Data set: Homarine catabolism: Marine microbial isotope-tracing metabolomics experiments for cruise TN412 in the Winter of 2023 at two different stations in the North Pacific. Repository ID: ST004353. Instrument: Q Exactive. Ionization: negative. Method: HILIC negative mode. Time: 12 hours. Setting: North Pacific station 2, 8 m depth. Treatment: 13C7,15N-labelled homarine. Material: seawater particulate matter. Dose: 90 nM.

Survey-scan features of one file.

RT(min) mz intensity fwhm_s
0.26 145.983 5.0e5 33
0.30 166.957 1.5e6 46
0.31 228.932 9.4e6 33
0.31 188.939 7.6e6 34
0.31 400.868 5.4e6 29
0.31 612.797 1.2e6 29
0.31 255.233 5.6e5 413
0.33 294.904 6.0e6 29
0.33 367.882 1.8e6 27
0.36 109.040 1.1e6 7
0.36 80.011 9.2e5 15
0.36 91.029 9.0e5 6
0.36 66.008 4.9e5 4
0.42 80.011 9.3e5 37
0.57 91.029 8.7e5 9
0.63 61.987 2.1e6 10
0.77 116.927 7.1e5 7
0.90 116.927 6.6e5 72
0.91 61.017 4.7e5 13
0.94 107.035 1.5e6 11
0.94 109.040 1.3e6 5
0.94 91.029 1.1e6 30
0.94 82.040 1.1e6 5
0.94 68.013 5.4e5 5
1.20 81.045 7.5e5 15
1.23 120.056 7.0e5 16
1.23 105.045 5.9e5 76
1.23 130.040 5.3e5 6
1.25 61.987 2.3e6 35
1.25 100.984 1.0e6 41
1.33 66.008 6.1e5 5
1.34 109.040 1.2e6 24
1.34 82.040 8.2e5 15
1.53 61.987 2.5e6 15
1.54 223.020 4.7e5 7
1.59 171.138 5.6e5 12
1.60 209.095 5.5e5 7
1.63 91.029 9.4e5 10
1.65 157.123 1.6e6 7
1.68 91.029 9.6e5 5
1.74 143.107 6.3e5 7
1.79 109.040 1.1e6 20
1.81 91.029 1.1e6 20
1.82 159.084 9.1e5 8
2.13 61.987 2.2e6 7
2.13 100.984 5.7e5 6
2.19 115.075 8.9e5 5
2.21 94.979 8.2e5 141
2.24 91.021 2.4e6 6
2.27 109.040 1.5e6 8
2.27 81.045 9.1e5 13
2.27 66.009 5.1e5 4
2.28 135.044 4.8e5 5
2.30 237.124 5.5e5 6
2.33 132.056 1.4e6 16
2.33 121.051 7.1e5 15
2.33 131.035 5.7e5 13
2.33 171.067 4.7e5 14
2.36 130.040 5.5e5 17
2.36 80.964 5.3e5 43
2.37 106.040 9.8e6 17
2.37 107.035 2.2e6 16
2.37 109.040 1.8e6 8
2.37 91.029 1.7e6 16
2.37 65.013 1.2e6 17
2.37 82.040 1.1e6 9
2.37 120.056 8.0e5 16
2.37 145.051 7.4e5 17
2.37 68.013 7.2e5 6
2.37 82.029 5.9e5 11
2.37 136.051 5.7e5 10
2.37 133.051 5.3e5 15
2.37 148.051 5.1e5 16
2.37 118.040 4.9e5 15
2.37 150.066 4.7e5 15
2.51 61.987 2.6e6 24
2.54 91.029 8.6e5 11
2.60 61.987 2.5e6 8
2.67 109.040 1.0e6 18
2.68 248.973 1.8e7 517
2.80 66.009 6.1e5 4
2.90 61.987 2.3e6 5
2.94 61.987 2.6e6 15
3.06 81.045 9.5e5 12
3.06 68.013 8.3e5 17
3.06 66.009 6.2e5 8
3.06 124.051 5.7e5 17
3.11 120.056 1.0e6 16
3.19 120.056 1.1e6 4
3.19 123.055 5.9e5 10
3.20 106.040 1.5e7 13
3.20 107.035 2.7e6 17
3.20 91.029 2.1e6 13
3.20 132.056 1.6e6 10
3.20 105.045 1.0e6 10
3.20 121.051 9.6e5 5
3.20 130.040 7.7e5 13
3.20 131.035 7.0e5 14
3.20 133.051 6.8e5 13
3.20 118.040 6.6e5 12
3.20 136.051 6.5e5 13
3.20 82.029 6.1e5 17
3.20 148.051 6.0e5 13
3.20 150.066 5.2e5 13
3.20 171.067 5.2e5 13
3.20 134.035 4.9e5 17
3.20 157.051 4.9e5 17
3.20 147.067 4.9e5 13
3.22 109.040 2.1e6 13
3.22 65.013 1.5e6 18
3.22 82.040 1.3e6 12
3.22 145.051 9.3e5 13
3.22 81.045 8.0e5 6
3.22 163.062 5.8e5 17
3.28 61.987 2.3e6 13
3.43 61.987 2.4e6 7
3.60 61.987 2.2e6 4
3.71 61.987 2.2e6 8
3.83 61.987 2.2e6 8
3.83 61.017 5.5e5 5
3.94 107.035 7.6e5 4
3.96 61.987 2.3e6 6
4.02 107.035 8.3e5 7
4.16 61.987 2.3e6 10
4.17 91.029 8.7e5 32
4.19 82.040 6.4e5 5
4.26 132.056 7.4e5 14
4.28 61.987 2.4e6 7
4.37 61.987 2.3e6 5
4.46 109.040 1.5e6 14
4.46 91.029 1.4e6 18
4.46 132.056 1.1e6 7
4.46 65.013 1.0e6 13
4.46 105.045 6.2e5 4
4.46 145.051 6.1e5 20
4.46 121.051 5.8e5 19
4.46 107.043 5.4e5 20
4.46 81.045 5.3e5 39
4.46 136.051 5.1e5 13
4.46 68.013 4.7e5 14
4.51 61.987 2.6e6 14
4.54 82.040 9.1e5 27
4.62 121.051 5.3e5 9
4.69 61.987 2.4e6 11
4.86 91.029 9.7e5 13
4.91 61.987 2.4e6 7
5.08 61.987 2.3e6 15
5.09 91.029 1.0e6 8
5.20 134.046 8.8e5 30
5.25 109.040 1.6e6 11
5.25 82.040 1.1e6 9
5.25 81.045 8.1e5 6
5.29 91.029 1.4e6 30
5.29 109.040 9.9e5 7
5.29 105.045 5.4e5 16
5.31 61.987 2.4e6 9
5.32 132.056 9.5e5 18
5.35 82.040 6.6e5 14
5.41 134.046 4.9e5 7
5.55 126.904 1.4e6 11
5.69 91.029 1.3e6 13
5.69 82.040 1.0e6 12
5.69 105.045 6.0e5 15
5.77 61.987 7.4e7 15
5.77 146.965 1.5e6 21
5.77 209.949 8.2e5 14
5.78 63.991 6.0e5 14
5.81 81.045 6.7e5 38
5.87 66.009 6.8e5 4
5.87 124.051 5.1e5 53
5.97 136.051 5.0e5 40
5.98 132.056 1.1e6 11
6.03 82.040 1.2e6 29
6.15 71.013 1.1e6 33
6.23 61.987 4.0e6 5
6.26 130.040 7.2e5 28
6.26 118.040 5.1e5 28
6.26 163.062 5.0e5 49
6.35 61.987 3.8e6 13
6.36 105.045 8.6e5 30
6.36 81.045 7.2e5 23
6.36 171.067 5.1e5 48
6.38 106.040 1.3e7 48
6.38 107.035 2.2e6 49
6.38 109.040 1.9e6 64
6.38 91.029 1.8e6 49
6.38 132.056 1.4e6 25
6.38 120.056 9.9e5 47
6.38 145.051 8.2e5 49
6.38 121.051 7.4e5 22
6.38 68.013 6.6e5 36
6.38 133.051 5.6e5 49
6.38 82.029 5.6e5 37
6.38 131.035 5.4e5 49
6.38 123.055 5.2e5 45
6.38 148.051 5.1e5 37
6.38 110.035 5.1e5 37
6.39 136.051 6.0e5 29
6.42 65.013 1.3e6 58
6.42 82.040 1.2e6 24
